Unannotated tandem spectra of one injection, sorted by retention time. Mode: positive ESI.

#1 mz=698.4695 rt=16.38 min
442.3174, 2
515.3699, 5
516.4593, 1
532.5672, 1
553.4713, 2
574.4828, 6
600.5905, 2
611.3286, 100
613.3232, 2
638.4448, 74
639.4085, 71
640.3163, 4
642.2494, 1
652.3943, 2
662.0060, 2
679.7021, 2
680.5750, 12
681.5476, 9

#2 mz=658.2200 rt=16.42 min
163.0607, 7
165.0572, 1
181.0710, 1
223.0639, 1
237.0797, 100
238.0804, 30
239.0763, 41
281.0527, 1
311.0984, 6
312.0993, 2
313.0956, 4

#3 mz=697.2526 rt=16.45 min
245.1804, 3
272.2308, 2
310.2784, 2
427.0714, 2
492.4011, 2
516.5227, 27
517.3875, 26
518.4470, 3
534.6130, 9
535.4846, 6
567.3239, 2
598.5291, 2
599.3121, 2
638.3345, 100
639.4167, 2
640.9365, 4
678.8070, 3
679.6834, 3

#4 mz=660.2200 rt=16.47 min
163.0606, 7
164.0597, 2
165.0573, 4
181.0712, 1
184.0732, 4
225.0594, 1
237.0796, 89
238.0802, 53
239.0762, 100
240.0772, 21
241.0724, 11
283.0503, 1
301.0618, 1
311.0985, 3
312.0975, 3
313.0956, 8
314.0965, 3
315.0942, 2

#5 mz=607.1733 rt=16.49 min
147.0655, 4
149.0449, 20
163.0606, 100
181.0712, 21
207.0322, 6
221.0845, 9
225.0431, 20
237.0795, 60
241.0379, 5
281.0513, 29
297.0470, 4
299.0620, 21
311.0982, 25
341.0177, 6
355.0700, 5
359.0290, 4
385.1182, 5
415.0367, 3

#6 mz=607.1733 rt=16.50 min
133.0244, 7
148.9430, 7
162.9977, 86
180.9466, 6
207.1089, 5
223.1032, 2
225.0947, 1
237.0665, 100
281.0938, 6
295.1041, 2
311.1001, 80
311.9013, 1
355.0710, 5
385.0806, 75
429.0795, 5
503.1920, 2
551.2642, 5
589.6085, 2

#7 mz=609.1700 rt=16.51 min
149.0450, 22
163.0607, 100
164.0601, 11
165.0572, 23
181.0713, 20
225.0435, 14
227.0393, 8
237.0797, 43
238.0804, 14
239.0764, 17
281.0514, 20
282.0520, 8
283.0490, 11
299.0630, 11
301.0598, 10
311.0990, 14
312.0982, 7
313.0945, 10

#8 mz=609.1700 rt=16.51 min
133.0248, 14
149.0130, 10
162.9928, 100
164.0695, 31
164.9901, 30
180.9193, 11
207.0738, 7
237.0627, 92
238.0792, 42
239.0490, 43
280.9779, 7
311.0240, 68
312.1517, 30
313.1006, 64
385.0952, 40
386.1092, 36
387.1525, 75
591.4634, 9

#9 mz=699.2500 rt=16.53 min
184.1876, 5
327.0602, 4
361.1791, 4
425.3039, 7
515.4263, 5
517.6133, 7
518.4886, 5
587.2551, 5
593.2706, 5
612.4010, 4
639.4183, 100
640.3912, 43
641.2885, 7
656.5266, 4
664.4230, 7
666.3261, 8
669.3545, 4
681.6019, 8

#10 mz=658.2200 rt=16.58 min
163.0607, 6
181.0713, 1
237.0796, 100
238.0800, 30
239.0760, 39
281.0550, 1
311.0987, 4
312.0991, 2
313.0955, 4

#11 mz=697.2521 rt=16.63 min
189.1769, 2
227.2157, 2
271.1653, 2
309.3041, 2
397.0346, 2
436.1726, 2
477.2886, 2
514.4831, 7
516.4986, 11
534.5276, 2
535.3034, 2
634.5213, 1
638.4316, 100
639.4387, 3
653.5374, 2
678.4369, 2
679.5804, 14
680.3392, 10

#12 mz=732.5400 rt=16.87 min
184.0291, 100
185.0150, 29
186.0214, 11
591.5035, 2

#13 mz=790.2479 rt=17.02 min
125.0000, 4
149.0449, 9
184.0736, 100
207.0535, 5
221.0856, 3
223.0641, 9
225.0435, 5
237.0798, 39
267.0003, 7
281.0515, 21
285.0101, 16
299.0623, 16
341.0184, 25
355.0706, 63
359.0291, 21
371.1010, 3
415.0375, 6
429.0890, 9

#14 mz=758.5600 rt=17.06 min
184.0439, 100
185.0119, 31
186.0040, 10
495.3864, 1

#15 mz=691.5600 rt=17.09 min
124.9997, 2
184.0734, 100
185.0770, 28
186.0777, 11

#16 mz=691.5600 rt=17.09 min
184.0281, 100
185.0254, 31
186.0399, 12
672.5615, 4
673.5465, 13

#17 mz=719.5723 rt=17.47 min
183.9950, 100
184.8732, 3
595.4182, 17
701.5340, 18

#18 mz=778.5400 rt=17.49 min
146.9819, 54
184.0734, 3
441.2389, 1
463.2224, 3
500.3142, 1
573.4884, 30
595.4706, 100
719.4627, 58
778.5369, 33

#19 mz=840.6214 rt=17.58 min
184.0771, 2
227.2648, 2
502.4901, 3
653.6782, 8
654.6976, 10
655.5135, 52
657.5203, 6
716.7369, 2
753.5376, 8
778.5632, 2
780.6151, 7
781.4944, 40
782.5282, 100
793.6198, 3
797.1901, 5
804.6052, 4
805.6816, 5
822.5740, 4

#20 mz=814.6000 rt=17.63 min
184.0076, 1
341.2981, 1
342.3091, 1
502.2756, 1
627.4891, 11
628.5139, 16
629.4785, 100
673.4734, 5
754.3488, 1
755.4037, 4
756.4706, 13
796.5652, 3
797.5970, 2

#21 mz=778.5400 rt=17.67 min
146.9819, 56
184.0735, 15
463.2226, 3
573.4882, 29
595.4703, 100
719.4623, 57
778.5367, 32

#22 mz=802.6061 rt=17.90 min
124.9995, 4
146.9820, 55
184.0733, 88
185.0767, 11
186.0779, 4
444.2191, 30
445.2211, 13
597.4886, 17
618.5154, 7
619.4673, 100
652.4281, 4
653.4330, 6
661.5143, 5
682.4432, 9
683.4534, 13
720.4468, 6
725.3846, 6
743.4507, 12

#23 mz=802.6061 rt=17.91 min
184.1104, 3
444.2535, 4
445.2138, 2
503.3569, 5
504.2980, 2
603.5012, 2
619.4301, 13
620.4604, 2
682.4644, 2
683.3881, 2
742.5120, 15
743.4326, 83
744.4929, 100
745.3275, 2
759.4783, 2
783.5118, 3
784.4832, 9
785.4656, 7

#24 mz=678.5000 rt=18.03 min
95.0854, 4
97.1008, 2
109.1012, 4
110.1046, 2
121.1013, 2
123.1167, 2
135.1169, 2
184.0734, 14
191.1794, 2
192.1830, 2
209.1904, 4
210.1941, 3
253.2361, 2
253.2496, 2
254.2564, 2
535.4725, 11
536.4765, 14
537.4790, 100

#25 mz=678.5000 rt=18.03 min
535.4948, 11
536.4999, 15
537.4541, 100
661.5038, 1

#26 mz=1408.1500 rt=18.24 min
367.0393, 1
685.5094, 2
686.5115, 4
703.5255, 90
704.5021, 100
705.4894, 20
717.5599, 3
718.5674, 4
807.6235, 1
886.5269, 48
887.5310, 69
888.5323, 17

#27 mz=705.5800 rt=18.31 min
183.9768, 100
184.9774, 29
185.9925, 10
686.4840, 4
687.4880, 13

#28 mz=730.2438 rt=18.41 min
183.9897, 3
207.0473, 1
237.0163, 19
311.0609, 3
370.9962, 1
385.0178, 2
445.0670, 1
680.4066, 12
681.0961, 100

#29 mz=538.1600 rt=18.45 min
147.0657, 24
149.0449, 88
151.0417, 25
221.0846, 18
223.0665, 13
281.0514, 97
282.0519, 41
283.0485, 100
299.0618, 66
300.0621, 30
301.0592, 79
328.9637, 15
343.0158, 22
346.9743, 23
361.0258, 17
415.0365, 15
416.0369, 15
417.0351, 97

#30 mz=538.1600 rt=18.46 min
280.9838, 10
282.0050, 5
282.9882, 13
298.8449, 2
299.9993, 1
300.9698, 3
504.1193, 3
505.0315, 46
519.5555, 2
521.0131, 100

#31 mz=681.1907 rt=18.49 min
147.0655, 2
149.0449, 10
163.0606, 28
181.0711, 6
207.0323, 3
221.0845, 9
223.0640, 2
225.0431, 5
237.0796, 100
239.0950, 3
281.0514, 11
285.0101, 2
297.0465, 1
299.0622, 8
311.0980, 6
341.0185, 2
355.0706, 7
359.0292, 2

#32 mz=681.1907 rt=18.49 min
163.0299, 11
207.0836, 7
223.0123, 4
237.0541, 100
238.0627, 2
281.0730, 3
311.1378, 13
355.1281, 3
369.2125, 1
385.2146, 10
429.0997, 3
459.1773, 10
569.2261, 1
625.3267, 3
662.3835, 1
663.4977, 2

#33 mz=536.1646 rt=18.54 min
147.0657, 15
149.0449, 50
167.0557, 7
207.0323, 1
221.0845, 15
223.0638, 10
225.0429, 4
239.0950, 4
281.0513, 100
297.0821, 1
299.0618, 69
326.9661, 12
341.0178, 16
344.9767, 17
355.0697, 3
359.0287, 10
415.0371, 53
503.1078, 3

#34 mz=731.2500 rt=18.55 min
139.0504, 1
163.0600, 4
184.0732, 100
185.0769, 14
186.0771, 2
237.0793, 90
238.0802, 37
268.8050, 1
311.0992, 4
312.0967, 2
341.7527, 2
355.0737, 2
357.0364, 2
479.1474, 1
500.4499, 2
527.6326, 1
570.5710, 1
668.6161, 2

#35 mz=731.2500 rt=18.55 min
184.0479, 51
185.0788, 10
186.0780, 2
237.0622, 13
238.1011, 4
311.2059, 1
312.0627, 1
386.1960, 2
446.1765, 1
680.9246, 6
682.1282, 100
712.5942, 7
713.6027, 2

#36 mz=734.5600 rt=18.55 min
184.0372, 100
185.0639, 33
186.1126, 11
237.0409, 4
238.1354, 2
239.1979, 4
350.2326, 7
385.2966, 4
610.4499, 1
684.0769, 8
685.1500, 60
716.5391, 1

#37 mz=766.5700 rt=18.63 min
184.0168, 73
482.4005, 1
623.4680, 8
624.4943, 21
625.4835, 100

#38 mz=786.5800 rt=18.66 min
120.9663, 2
124.9998, 5
127.0040, 2
164.0084, 2
184.0734, 100
185.0770, 39
186.0778, 38
187.0814, 8
623.5035, 2
645.4854, 5

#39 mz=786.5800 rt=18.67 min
183.9820, 100
185.0609, 44
185.9959, 30
187.0200, 8
499.3900, 2
645.4192, 28
663.4836, 3
743.3679, 37

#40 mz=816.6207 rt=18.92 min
184.0333, 3
217.9919, 1
371.2338, 1
460.4036, 1
502.2615, 3
503.3885, 3
555.1384, 1
631.4908, 12
633.2294, 3
675.4280, 22
688.4052, 3
701.6829, 1
757.5250, 2
758.5175, 100
759.2371, 4
799.6064, 3

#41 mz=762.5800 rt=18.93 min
125.0000, 4
127.0040, 2
184.0735, 100
185.0770, 40
186.0778, 45
187.0814, 10
188.0827, 2

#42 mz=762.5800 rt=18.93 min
183.9642, 100
184.9832, 57
185.9765, 57
187.0453, 11
188.0235, 2
498.2979, 1

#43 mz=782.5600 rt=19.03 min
124.9998, 2
146.9819, 23
147.9855, 2
184.0734, 100
575.5049, 1
576.5078, 8
577.5110, 4
597.4860, 4
598.4894, 22
599.4930, 12
722.4816, 12
723.4860, 8
782.5610, 7

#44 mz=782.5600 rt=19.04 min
184.0285, 22
597.4937, 3
598.4754, 21
599.4531, 8
721.6312, 12
722.4652, 100
723.3970, 38

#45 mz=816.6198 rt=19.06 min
184.0673, 7
478.5370, 3
502.3807, 3
511.4698, 2
604.9323, 1
630.5979, 2
631.6920, 28
632.4227, 1
633.5312, 2
652.5876, 2
664.0254, 4
675.5875, 22
756.4659, 3
757.5013, 6
758.5230, 100
759.1894, 3
798.8360, 5
799.4866, 3

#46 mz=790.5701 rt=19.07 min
184.0320, 57
478.3752, 1
480.3428, 2
502.3347, 2
550.3182, 7
605.5406, 100
649.5076, 15
661.7142, 1
662.5726, 3

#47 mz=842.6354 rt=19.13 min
92.8985, 1
124.9999, 3
146.9817, 19
153.1562, 1
184.0733, 100
232.1912, 1
248.9261, 1
323.0010, 1
351.2816, 1
366.8885, 1
418.7447, 1
455.2525, 1
513.2426, 3
556.9153, 2
637.5175, 10
659.5016, 51
705.5801, 1
783.4955, 9

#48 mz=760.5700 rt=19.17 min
184.0270, 100
185.0274, 28
186.0368, 10
497.3328, 1
503.3304, 1

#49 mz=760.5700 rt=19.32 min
183.9667, 100
184.9846, 29
186.0059, 10
636.5782, 5
700.4745, 4
701.5158, 5

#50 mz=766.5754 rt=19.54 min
184.0277, 100
480.3044, 3
526.2839, 12
625.4483, 42

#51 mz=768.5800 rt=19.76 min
184.0117, 100
185.0134, 22
186.0777, 7
264.3034, 2
481.3066, 2
482.2993, 1
526.2818, 2
527.2959, 7
528.2917, 5
585.4597, 5
587.6789, 3
605.5182, 1
625.6069, 2
626.5551, 3
627.5120, 32
709.3453, 23
768.5823, 1

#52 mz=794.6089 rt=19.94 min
183.9991, 78
184.8293, 2
611.4321, 24
735.3693, 100

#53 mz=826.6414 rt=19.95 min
184.0694, 17
356.1957, 7
357.2001, 11
464.3438, 21
603.5691, 11
641.6392, 26
643.5450, 13
650.7341, 7
702.3924, 7
766.4278, 16
767.5644, 100
768.5503, 50
791.6030, 7
792.7401, 8
794.0043, 12
808.6750, 21
809.6260, 9
818.0506, 7

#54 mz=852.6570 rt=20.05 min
464.4611, 5
465.3251, 7
556.4783, 5
639.6614, 5
667.3366, 5
668.6981, 5
669.6290, 9
711.3529, 6
727.5178, 4
747.3723, 5
792.7867, 8
793.6466, 25
794.6669, 100
795.5317, 5
820.4879, 4
823.6752, 4
833.7286, 4
834.9006, 11

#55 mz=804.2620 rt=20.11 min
184.1089, 2
207.0162, 2
237.0746, 28
311.1276, 3
355.1057, 2
371.1075, 1
385.1535, 2
459.1223, 2
533.0850, 4
754.2143, 10
755.1817, 100

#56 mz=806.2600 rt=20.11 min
146.9818, 3
163.0605, 3
184.0733, 19
185.0767, 1
207.0677, 1
223.0640, 3
237.0794, 100
238.0800, 28
239.0758, 27
311.0978, 6
312.0986, 2
313.0955, 2
601.5224, 1
623.5015, 7
747.4930, 1

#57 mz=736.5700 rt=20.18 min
124.9998, 3
184.0734, 100
185.0770, 26
186.0776, 10

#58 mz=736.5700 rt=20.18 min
184.0278, 100
185.0052, 28
186.0503, 11
480.3447, 1
497.3646, 1

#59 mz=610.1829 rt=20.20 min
147.0657, 4
149.0449, 14
167.0555, 2
221.0845, 30
225.0431, 2
239.0952, 10
266.9991, 10
281.0514, 20
285.0099, 20
299.0619, 14
326.9660, 3
341.0176, 1
344.9767, 4
355.0702, 100
400.9847, 15
415.0372, 11
418.9954, 5
489.0559, 3

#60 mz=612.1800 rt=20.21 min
149.0449, 23
221.0844, 35
222.0850, 10
223.0809, 13
239.0952, 12
266.9990, 9
281.0513, 18
283.0485, 14
285.0098, 20
286.0098, 8
287.0071, 14
299.0619, 13
301.0591, 9
355.0701, 65
356.0705, 43
357.0677, 100
402.9824, 18
417.0350, 13

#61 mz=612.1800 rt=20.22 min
220.9929, 5
222.0130, 1
222.9877, 2
267.0218, 2
269.0602, 2
280.9503, 6
281.9641, 1
282.9845, 5
354.9812, 61
356.0038, 41
356.9911, 100
370.9850, 3
372.0312, 2
373.0076, 5
416.9248, 2
491.0402, 1
579.0267, 7
595.0212, 3

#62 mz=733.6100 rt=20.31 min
124.9998, 2
184.0734, 100
185.0770, 25
186.0778, 12

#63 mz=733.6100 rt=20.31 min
184.0282, 100
185.0700, 29
186.1290, 11
609.6547, 1
715.6405, 18

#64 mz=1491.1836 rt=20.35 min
713.5887, 2
731.5118, 53
745.6144, 3
760.4639, 88
774.5132, 9
863.6096, 2
884.5231, 2
914.6025, 1
943.4680, 100

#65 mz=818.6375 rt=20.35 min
184.0506, 19
478.3964, 1
504.3644, 1
524.1999, 2
534.2896, 1
555.2732, 1
578.3615, 2
632.4354, 2
633.5382, 1
677.5511, 5
690.3197, 2
757.7544, 1
758.6116, 8
759.6010, 16
760.5251, 100
800.7778, 5

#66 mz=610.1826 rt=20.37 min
147.0655, 3
149.0448, 13
167.0557, 2
221.0844, 31
225.0426, 2
239.0950, 10
266.9989, 11
281.0511, 20
285.0098, 21
299.0616, 13
326.9649, 2
341.0180, 1
344.9766, 3
355.0699, 100
400.9845, 16
415.0367, 10
418.9957, 4
489.0539, 2

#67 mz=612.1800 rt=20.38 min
149.0448, 25
221.0844, 30
222.0854, 9
223.0808, 15
239.0954, 9
266.9980, 9
281.0512, 14
283.0475, 13
285.0100, 17
286.0090, 11
287.0063, 14
299.0610, 9
301.0604, 9
355.0700, 59
356.0705, 36
357.0676, 100
402.9828, 16
417.0336, 13

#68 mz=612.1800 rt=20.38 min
221.1349, 3
223.1601, 2
267.1447, 1
268.9314, 2
281.2013, 4
282.2315, 3
283.1513, 5
355.0823, 71
356.1042, 35
357.0871, 100
371.2032, 3
372.2750, 1
373.1160, 6
417.1297, 2
491.1435, 2
579.1692, 9
595.1611, 3

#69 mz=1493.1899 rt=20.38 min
713.5373, 2
714.6826, 2
731.6373, 31
732.6121, 51
733.5822, 28
746.7156, 3
747.6972, 2
760.6316, 49
761.5937, 86
762.6002, 53
774.7292, 5
775.6755, 9
776.7059, 7
886.5366, 2
915.6300, 4
943.6953, 42
944.6566, 100
945.6232, 69

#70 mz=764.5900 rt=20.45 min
124.9998, 4
127.0042, 1
184.0733, 100
185.0769, 44
186.0777, 44
187.0814, 9
188.0824, 2

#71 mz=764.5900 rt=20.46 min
183.9524, 100
184.9517, 60
185.9752, 68
187.0346, 15
187.9795, 2
478.2778, 2
497.2390, 1
498.3400, 2
499.3104, 3
500.2811, 1
504.2108, 3
506.4735, 1
577.4487, 1
623.5598, 11
636.8350, 3
705.5074, 2
726.0195, 1
735.2979, 2

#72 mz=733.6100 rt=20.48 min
124.9999, 2
184.0735, 100
185.0771, 27
186.0779, 11

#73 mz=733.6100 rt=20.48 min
184.0374, 100
185.0271, 27
186.0339, 11
715.5460, 18

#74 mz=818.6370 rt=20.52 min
184.0185, 28
478.3752, 3
504.3926, 8
505.4200, 5
506.4241, 3
527.4363, 3
552.4410, 4
635.6800, 2
665.9828, 2
667.0129, 2
675.8570, 4
676.7753, 6
677.5547, 21
690.5209, 5
758.8435, 3
759.5709, 33
760.6672, 100
789.6360, 3

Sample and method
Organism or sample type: Homo sapiens
Mass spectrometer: LTQ Velos ETD
Clinical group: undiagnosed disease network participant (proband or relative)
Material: blood plasma
Method: LC-MS/MS lipidomics positive mode
Data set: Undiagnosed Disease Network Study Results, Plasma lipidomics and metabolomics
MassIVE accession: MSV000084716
